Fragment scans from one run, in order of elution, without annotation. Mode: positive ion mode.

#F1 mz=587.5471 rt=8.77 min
587.5475 999
585.5309 240
585.4504 22
520.2628 34
519.2571 189
196.9724 35
186.9700 47
176.0394 23
132.9524 22
104.9543 46

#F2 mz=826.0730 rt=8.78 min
826.0739 999
823.2421 76
822.9009 97
822.5665 104
822.2355 68
728.4973 47
670.4607 55
473.9756 47
454.9600 46
380.2338 40

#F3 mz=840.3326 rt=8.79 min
840.3340 999
837.0853 152
836.8271 112
826.5760 133
826.3330 260
826.0712 367
825.8211 311
825.5723 150
686.4408 189
473.9760 115

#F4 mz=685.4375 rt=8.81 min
685.4372 999

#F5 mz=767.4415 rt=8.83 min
687.4459 134
686.4393 632
685.4373 999
519.2589 41
268.9833 49
186.9719 53
104.9546 101
102.0898 186
101.0331 59

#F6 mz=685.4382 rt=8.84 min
685.4380 999

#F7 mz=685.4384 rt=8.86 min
685.4379 999

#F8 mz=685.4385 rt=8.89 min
685.4388 999

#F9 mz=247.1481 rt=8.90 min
166.9787 96
165.0852 60
148.0559 232
125.0543 54
124.0533 999
107.0240 117

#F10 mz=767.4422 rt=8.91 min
765.4308 42
687.4469 159
686.4413 577
685.4380 999
519.2557 44
186.9701 78
176.0384 72
104.9559 68
102.0904 135

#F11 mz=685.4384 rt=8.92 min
685.4380 999

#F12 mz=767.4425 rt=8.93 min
687.4384 110
686.4408 480
685.4384 999
615.5753 45
176.0428 40
102.0907 150

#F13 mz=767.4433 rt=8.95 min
687.4443 135
686.4438 529
685.4362 999
186.9711 63
104.9542 61
102.0901 81

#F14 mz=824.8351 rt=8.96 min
823.2421 400
822.9078 915
822.5712 853
822.2360 999
699.4708 193
686.4395 440
685.4372 496
612.4128 253
493.3239 236
473.9709 302

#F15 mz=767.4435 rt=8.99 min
687.4412 144
686.4418 577
685.4392 999
104.9564 41
102.0903 116

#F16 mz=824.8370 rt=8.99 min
823.2333 567
822.9098 999
822.5729 869
822.2401 684
699.9811 245
686.4410 357
685.4337 420
525.3459 212
493.6636 211
467.3042 221

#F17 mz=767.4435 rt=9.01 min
687.4402 94
686.4413 533
685.4387 999
615.5830 45
519.2568 50
104.9543 44
102.0908 124

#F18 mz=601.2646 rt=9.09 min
521.2689 40
520.2645 399
519.2568 999
268.9804 45
209.9217 49
186.9692 110
184.8629 46
104.9561 57

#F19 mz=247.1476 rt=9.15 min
165.0848 110
148.0567 298
124.0533 999
107.0230 78
104.9581 40

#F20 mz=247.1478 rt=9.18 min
165.0840 68
148.0572 361
125.0565 68
124.0533 999
107.0237 104

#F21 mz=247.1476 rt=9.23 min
189.0874 40
184.8632 69
165.0877 75
148.0569 266
124.0531 999
107.0243 113
83.0178 54

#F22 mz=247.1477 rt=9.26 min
189.0853 40
184.8625 40
165.0879 100
148.0578 232
124.0532 999
107.0241 108
82.9037 50
80.9057 44

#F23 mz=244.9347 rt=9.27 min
165.0852 80
148.0562 319
124.0529 999
107.0242 107
104.9568 56
80.9064 216

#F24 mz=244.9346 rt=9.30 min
165.0861 80
148.0569 278
124.0531 999
107.0237 75
80.9060 128

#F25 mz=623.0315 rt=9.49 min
623.0312 969
558.0136 347
540.0037 999
477.9838 414
475.9875 195
455.9806 207
415.9657 161
413.9673 135
393.9623 218
331.9412 135

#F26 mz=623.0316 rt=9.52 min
623.0320 776
558.0134 329
540.0027 999
477.9844 396
475.9892 231
455.9810 202
415.9648 132
413.9689 143
393.9612 253
331.9413 165

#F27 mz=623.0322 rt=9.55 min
623.0310 816
558.0159 361
540.0036 999
477.9844 392
475.9895 250
455.9816 232
415.9647 163
413.9688 153
393.9620 279
331.9413 145

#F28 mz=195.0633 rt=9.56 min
173.9571 113
168.9511 113
155.9453 129
150.9390 871
142.9230 285
138.0344 135
132.9258 999
90.9081 117
72.8932 334
70.9139 205

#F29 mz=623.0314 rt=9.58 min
623.0309 889
558.0142 308
540.0032 999
477.9833 405
475.9879 207
455.9816 191
415.9653 125
413.9695 176
393.9615 229
331.9422 128

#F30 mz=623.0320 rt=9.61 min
623.0311 932
558.0143 351
540.0034 999
477.9846 401
475.9891 235
455.9818 192
415.9629 139
413.9701 140
393.9622 241
331.9415 130

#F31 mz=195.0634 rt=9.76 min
168.9519 113
155.9450 117
150.9390 833
142.9229 294
138.0345 399
132.9258 999
114.9127 153
110.0353 116
72.8936 407
70.9138 205

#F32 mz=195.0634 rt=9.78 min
195.0621 130
155.9450 143
150.9389 871
142.9225 257
138.0344 479
132.9256 999
114.9127 141
110.0352 139
72.8936 358
70.9136 194

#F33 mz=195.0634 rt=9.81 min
195.0632 136
150.9387 921
142.9223 257
138.0341 614
132.9257 999
114.9121 132
110.0349 190
90.9081 160
72.8937 409
70.9141 224

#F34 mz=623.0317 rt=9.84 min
623.0311 842
558.0148 344
540.0033 999
477.9845 408
475.9884 270
455.9813 221
415.9650 149
413.9693 191
393.9621 291
331.9408 164

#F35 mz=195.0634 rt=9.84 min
195.0627 169
150.9388 911
142.9230 230
138.0343 816
132.9258 999
114.9127 145
111.9483 134
110.0350 156
72.8935 363
70.9136 155

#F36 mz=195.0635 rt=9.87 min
195.0628 219
150.9392 825
142.9226 262
138.0348 866
132.9258 999
123.0086 152
114.9122 138
110.0352 258
72.8936 451
70.9140 200

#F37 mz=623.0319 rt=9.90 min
623.0318 922
558.0142 317
540.0034 999
477.9833 413
475.9878 217
455.9815 190
415.9641 157
413.9697 159
393.9606 259
331.9406 133

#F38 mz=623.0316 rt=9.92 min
623.0315 927
558.0144 343
540.0029 999
477.9845 381
475.9883 224
455.9812 196
415.9644 146
413.9691 161
393.9619 240
331.9404 122

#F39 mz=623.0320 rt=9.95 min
623.0316 880
558.0148 307
540.0033 999
477.9843 389
475.9884 230
455.9818 211
415.9645 150
413.9681 128
393.9611 255
331.9406 122

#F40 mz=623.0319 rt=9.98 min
623.0318 908
558.0148 321
541.0045 104
540.0031 999
477.9839 375
475.9893 245
455.9812 202
415.9655 147
413.9689 153
393.9625 250

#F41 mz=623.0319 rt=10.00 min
623.0309 875
558.0152 313
540.0031 999
477.9849 368
475.9875 250
455.9811 178
415.9643 130
413.9688 148
393.9619 244
331.9409 132

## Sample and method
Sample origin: Paenibacillus
MS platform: impact HD
Study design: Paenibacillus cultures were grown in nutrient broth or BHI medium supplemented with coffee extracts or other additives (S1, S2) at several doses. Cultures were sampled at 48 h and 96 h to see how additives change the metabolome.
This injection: treatment: coffee extract; material: bacterial culture extract; time: 96 h; medium: BHI
Dataset: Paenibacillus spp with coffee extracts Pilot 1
